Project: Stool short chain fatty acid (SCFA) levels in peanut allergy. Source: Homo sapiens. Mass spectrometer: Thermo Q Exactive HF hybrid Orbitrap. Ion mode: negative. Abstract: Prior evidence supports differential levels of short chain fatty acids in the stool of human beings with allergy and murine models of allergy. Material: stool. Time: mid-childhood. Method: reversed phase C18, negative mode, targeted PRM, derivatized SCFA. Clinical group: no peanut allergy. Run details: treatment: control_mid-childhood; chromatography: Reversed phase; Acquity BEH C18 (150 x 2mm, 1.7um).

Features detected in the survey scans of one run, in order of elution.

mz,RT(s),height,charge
233.1159,342,2.1e4,-
173.9441,342,1.0e4,-
170.8703,342,9.8e3,-
176.8169,343,2.6e4,-
296.9680,343,1.8e4,-
173.0226,343,1.6e4,-
178.0586,343,1.3e4,-
265.0946,343,2.6e4,-
399.9577,343,1.9e4,-
343.0021,343,1.6e4,-
288.9729,343,2.6e4,-
305.9941,343,2.4e4,-
184.9182,343,2.4e4,-
179.0649,343,1.9e4,-
273.0926,343,1.7e4,-
477.9746,343,1.2e4,-
182.8965,343,1.1e4,-
176.0461,343,1.0e4,-
153.6902,343,7.8e3,-
150.9338,343,7.8e3,-
241.0661,343,2.4e4,-
273.0174,343,2.0e4,-
228.9636,343,9.8e3,-
281.1088,344,2.2e4,-
171.0658,344,2.2e4,-
343.0757,344,1.8e4,-
267.0102,344,1.4e4,-
277.0947,344,2.3e4,-
236.0469,344,2.2e4,-
297.0012,344,2.1e4,-
345.0076,344,1.0e4,-
328.9515,344,2.3e4,-
452.0677,344,1.9e4,-
300.9970,345,3.0e4,-
153.0631,345,2.9e4,-
166.9073,345,2.5e4,-
325.0987,345,2.3e4,-
193.0494,345,1.9e4,-
234.0434,345,1.7e4,-
196.3432,345,1.7e4,-
197.8120,345,1.5e4,-
320.9194,345,2.7e4,-
228.9087,345,2.2e4,-
150.0189,345,1.8e4,-
426.1026,345,2.6e4,-
300.9771,345,2.2e4,-
231.0310,345,2.0e4,-
261.0691,345,2.0e4,-
275.9064,345,1.7e4,-
150.9462,345,1.7e4,-
389.1225,346,2.4e4,-
235.8619,346,2.0e4,-
294.9434,346,2.0e4,-
254.9899,346,1.6e4,-
402.0255,346,2.9e4,-
429.0121,346,2.6e4,-
161.8934,346,1.5e4,-
289.0244,346,1.2e4,-
220.9128,346,2.2e4,-
223.9020,346,2.2e4,-
446.9069,346,1.6e4,-
192.8902,346,1.4e4,-
320.8914,346,1.2e4,-
256.8467,346,1.1e4,-
291.9519,346,1.0e4,-
177.0398,346,9.6e3,-
425.0993,347,2.1e4,-
203.3275,347,1.9e4,-
251.8224,347,1.5e4,-
171.9464,347,1.4e4,-
343.9067,347,1.3e4,-
198.9225,347,1.2e4,-
196.3436,347,1.2e4,-
159.9812,347,1.1e4,-
209.9209,347,2.4e4,-
200.1658,347,1.8e4,-
207.0509,347,1.7e4,-
311.8340,347,1.6e4,-
315.8338,347,1.3e4,-
443.8663,347,1.2e4,-
187.9415,347,1.1e4,-
184.8894,347,2.0e4,-
285.0008,347,1.5e4,-
233.1164,347,1.4e4,-
259.9342,347,1.4e4,-
173.9441,347,1.4e4,-
399.9206,347,1.1e4,-
337.8895,347,8.4e3,-
235.9905,347,2.3e4,-
304.9143,347,1.6e4,-
226.9276,347,1.4e4,-
291.8656,347,1.3e4,-
218.9885,347,1.1e4,-
322.8874,347,1.1e4,-
488.8296,347,9.1e3,-
314.8745,347,8.8e3,-
182.8996,348,2.7e4,-
266.0675,348,2.7e4,-
186.8876,348,1.2e4,-
156.9151,348,1.0e4,-
168.9054,348,8.1e3,-
401.1716,348,2.1e4,-
234.1583,348,1.2e4,-
291.8842,348,9.3e3,-
207.9838,348,8.9e3,-
174.9964,348,8.2e3,-
287.9131,348,7.3e3,-
211.8307,348,1.4e4,-
330.8999,348,9.8e3,-
159.0656,348,7.4e3,-
179.0345,348,7.3e3,-
211.0610,348,1.7e4,-
287.9063,348,1.6e4,-
447.1773,348,1.1e4,-
240.9110,348,1.1e4,-
155.9308,348,8.8e3,-
257.9194,348,7.7e3,-
158.0816,348,7.3e3,-
237.9077,348,7.0e3,-
175.8868,348,6.1e3,-
250.1453,349,1.5e4,-
201.9059,349,1.4e4,-
188.9328,349,1.2e4,-
159.9385,349,1.1e4,-
243.9472,349,1.0e4,-
170.9849,349,7.8e3,-
165.0551,349,3.0e4,-
236.7591,349,9.2e3,-
229.9374,349,7.4e3,-
277.0946,349,6.9e3,-
239.9789,349,5.7e3,-
197.9399,349,7.5e3,-
377.8445,349,7.2e3,-
252.9961,349,6.9e3,-
172.9574,349,5.8e3,-
236.8781,349,9.2e3,-
164.0347,349,8.9e3,-
184.8969,349,7.1e3,-
226.9008,350,1.1e4,-
218.9823,350,7.9e3,-
225.1073,350,6.2e3,-
164.8356,350,7.3e3,-
253.8271,350,7.3e3,-
248.9002,350,6.6e3,-
169.0501,350,6.3e3,-
209.0665,350,6.2e3,-
367.0041,350,5.8e3,-
195.9243,350,5.8e3,-
162.8385,350,2.2e4,-
201.8019,350,7.4e3,-
293.8854,351,2.0e4,-
250.0473,351,1.3e4,-
173.9959,351,8.3e3,-
309.9140,351,6.5e3,-
179.8415,351,1.2e4,-
235.8638,351,1.2e4,-
154.9898,351,9.8e3,-
411.8556,351,5.9e3,-
269.8455,351,1.0e4,-
242.8749,351,7.5e3,-
198.8850,351,7.4e3,-
175.9240,351,6.1e3,-
203.8442,351,2.4e4,-
170.8703,351,7.4e3,-
225.0620,351,6.9e3,-
196.8851,352,1.4e4,-
208.8371,352,9.6e3,-
265.9110,352,2.4e4,-
271.0216,352,6.4e3,-
216.8719,352,6.4e3,-
189.8704,352,2.0e4,-
206.8401,352,9.7e3,-
200.9193,352,7.7e3,-
186.9140,352,6.4e3,-
174.8284,352,6.3e3,-
219.8626,352,2.5e4,-
196.9216,352,1.7e4,-
207.8779,352,9.0e3,-
172.9292,352,7.9e3,-
252.9967,352,7.2e3,-
219.0086,352,7.0e3,-
161.0450,352,6.4e3,-
342.8254,353,1.3e4,-
208.8400,353,6.0e3,-
215.8867,353,1.4e4,-
443.8663,353,9.8e3,-
195.9068,353,7.0e3,-
264.8897,353,6.2e3,-
161.9130,353,6.2e3,-
410.8134,353,5.8e3,-
207.0085,353,5.7e3,-
351.0955,353,5.7e3,-
251.8639,353,2.9e4,-
265.8869,353,1.4e4,-
433.8722,353,9.9e3,-
252.0993,353,7.3e3,-
187.8940,353,7.2e3,-
154.0139,353,6.1e3,-
317.9457,353,1.1e4,-
207.9842,353,8.2e3,-
161.9350,353,5.6e3,-
179.8919,354,7.6e3,-
182.8963,354,7.4e3,-
174.9971,354,6.4e3,-
327.8599,354,6.8e3,-
166.8940,354,5.6e3,-
367.0041,355,5.8e3,-
258.8194,355,8.9e3,-
272.9253,355,5.8e3,-
170.8327,356,2.6e4,-
168.8357,356,1.8e4,-
219.8454,356,1.6e4,-
185.0274,356,6.2e3,-
172.8297,356,1.7e4,-
259.8166,357,2.9e4,-
235.8635,357,1.5e4,-
361.8730,357,1.6e4,-
291.0741,357,1.3e4,-
437.9808,357,7.2e3,-
459.0261,357,6.2e3,-
363.8701,357,6.1e3,-
186.9820,357,6.1e3,-
265.8904,357,1.7e4,-
250.0474,357,1.5e4,-
379.0637,357,1.2e4,-
256.8224,357,7.2e3,-
263.8560,357,6.8e3,-
404.0857,357,1.5e4,-
221.1045,357,1.4e4,-
409.0775,357,1.4e4,-
337.0798,357,1.1e4,-
272.9216,357,8.0e3,-
259.8975,357,7.2e3,-
235.0037,357,6.1e3,-
359.8719,357,5.8e3,-
378.0701,357,5.7e3,-
324.8593,358,1.3e4,-
323.1003,358,7.4e3,-
196.9409,358,7.1e3,-
174.9970,358,6.2e3,-
172.9574,358,6.1e3,-
311.8755,358,9.6e3,-
217.8839,358,9.5e3,-
304.9179,358,1.3e4,-
254.8925,358,1.1e4,-
177.8650,358,9.6e3,-
333.9387,358,5.7e3,-
308.9985,359,7.1e3,-
266.9244,359,5.7e3,-
174.8282,359,6.3e3,-
170.8703,359,8.1e3,-
166.9428,359,7.6e3,-
161.0450,359,5.7e3,-
352.8727,360,1.2e4,-
216.9372,360,1.1e4,-
256.8900,360,8.8e3,-
286.9966,360,6.2e3,-
235.9899,360,1.9e4,-
347.0851,360,1.5e4,-
255.8580,360,1.2e4,-
262.8516,360,1.2e4,-
398.0825,360,1.1e4,-
307.9169,360,9.2e3,-
207.9843,360,8.1e3,-
295.8823,360,7.0e3,-
318.8755,360,6.9e3,-
174.9972,360,6.7e3,-
197.9399,360,6.4e3,-
252.9967,360,6.4e3,-
225.1074,360,5.8e3,-
227.9129,360,6.3e3,-
160.9148,360,5.8e3,-
155.8649,360,1.3e4,-
209.9211,361,2.3e4,-
309.8801,361,1.1e4,-
213.8876,361,6.8e3,-
313.8726,361,6.2e3,-
309.9140,361,6.1e3,-
493.2694,361,6.3e3,-
265.1312,362,2.1e4,-
281.0259,362,7.9e3,-
235.9905,362,1.9e4,-
189.1321,362,1.6e4,-
267.9092,362,1.2e4,-
269.9264,362,7.1e3,-
159.8862,362,6.4e3,-
267.8874,362,6.3e3,-
168.0021,362,6.3e3,-
336.1686,362,8.9e3,-
207.9842,362,8.3e3,-
305.9183,362,8.3e3,-
236.0679,362,7.7e3,-
172.0278,362,6.5e3,-
174.9969,363,6.8e3,-
337.1161,363,1.0e4,-
332.9328,363,7.5e3,-
218.8538,363,6.7e3,-
377.8447,363,6.0e3,-
233.0045,363,8.6e3,-
182.9882,363,6.0e3,-
163.8463,363,6.0e3,-
320.9043,363,6.1e3,-
242.9900,363,6.0e3,-
262.8927,364,7.8e3,-
153.9961,364,1.0e4,-
322.1527,364,9.1e3,-
171.0195,364,6.0e3,-
302.8995,365,1.0e4,-
235.9903,365,1.8e4,-
334.0665,365,8.4e3,-
207.9841,365,8.3e3,-
362.1845,365,6.8e3,-
225.1074,365,6.2e3,-
240.9943,365,8.7e3,-
174.8285,365,7.4e3,-
174.9968,365,6.8e3,-
202.9288,365,5.8e3,-
197.0566,366,6.7e3,-
252.9969,366,6.2e3,-
207.0085,366,5.7e3,-
336.8913,366,5.6e3,-
152.9777,366,8.0e3,-
321.9041,366,1.2e4,-
191.9310,366,6.7e3,-
227.9129,366,5.7e3,-
169.0500,367,7.1e3,-
252.9969,367,6.2e3,-
307.1054,367,1.5e4,-
389.1243,367,1.2e4,-
217.0129,367,6.1e3,-
309.1483,367,1.3e4,-
292.0582,367,7.8e3,-
274.9966,368,6.6e3,-
230.9001,368,5.7e3,-
191.1447,368,8.5e3,-
442.8951,369,6.1e3,-
222.9836,369,7.0e3,-
225.1074,369,6.0e3,-
195.9244,370,6.5e3,-
263.1505,370,1.4e4,-
161.9130,370,5.8e3,-
273.9239,370,5.7e3,-
191.9307,370,5.7e3,-
321.1145,370,2.8e4,1
211.9924,370,7.7e3,-
161.0450,370,6.1e3,-
206.0570,371,8.6e3,-
241.1024,371,9.6e3,-
207.9840,371,8.3e3,-
421.0111,371,6.1e3,-
352.1634,371,5.9e3,-
419.0133,371,9.0e3,-
254.0786,371,6.2e3,-
252.9965,371,5.7e3,-
300.0843,372,8.3e3,-
257.9194,372,7.1e3,-
195.9068,372,6.5e3,-
197.0429,372,6.5e3,-
185.0063,372,6.5e3,-
238.0834,372,6.5e3,-
169.0499,372,5.8e3,-
200.9193,372,8.2e3,-
174.9145,372,8.1e3,-
253.8271,372,6.3e3,-
172.8315,372,7.6e3,-
301.9188,373,1.7e4,-
226.9008,373,9.6e3,-
325.9017,373,1.2e4,-
177.0400,373,1.0e4,-
287.9132,373,6.8e3,-
363.8702,373,6.8e3,-
197.0566,373,6.5e3,-
279.0739,373,6.1e3,-
313.0323,373,5.9e3,-
379.8217,373,5.8e3,-
173.9959,373,5.8e3,-
175.8868,373,6.6e3,-
235.9900,374,1.8e4,-
174.9966,374,7.3e3,-
236.9124,374,5.8e3,-
410.8133,375,6.9e3,-
295.0418,375,6.4e3,-
187.9341,375,5.7e3,-
291.1105,375,1.5e4,-
252.9966,375,7.3e3,-
225.1074,375,6.0e3,-
315.0279,375,5.7e3,-
211.9182,375,1.2e4,-
320.0642,375,2.4e4,-
325.0562,375,1.2e4,-
273.9239,375,6.3e3,-
293.0454,376,1.0e4,-
381.9339,376,8.3e3,-
363.0295,376,5.7e3,-
357.9548,376,7.0e3,-
311.8525,377,6.7e3,-
313.8725,377,5.8e3,-
322.1527,377,1.6e4,-
336.1686,377,1.0e4,-
348.0844,377,8.7e3,-
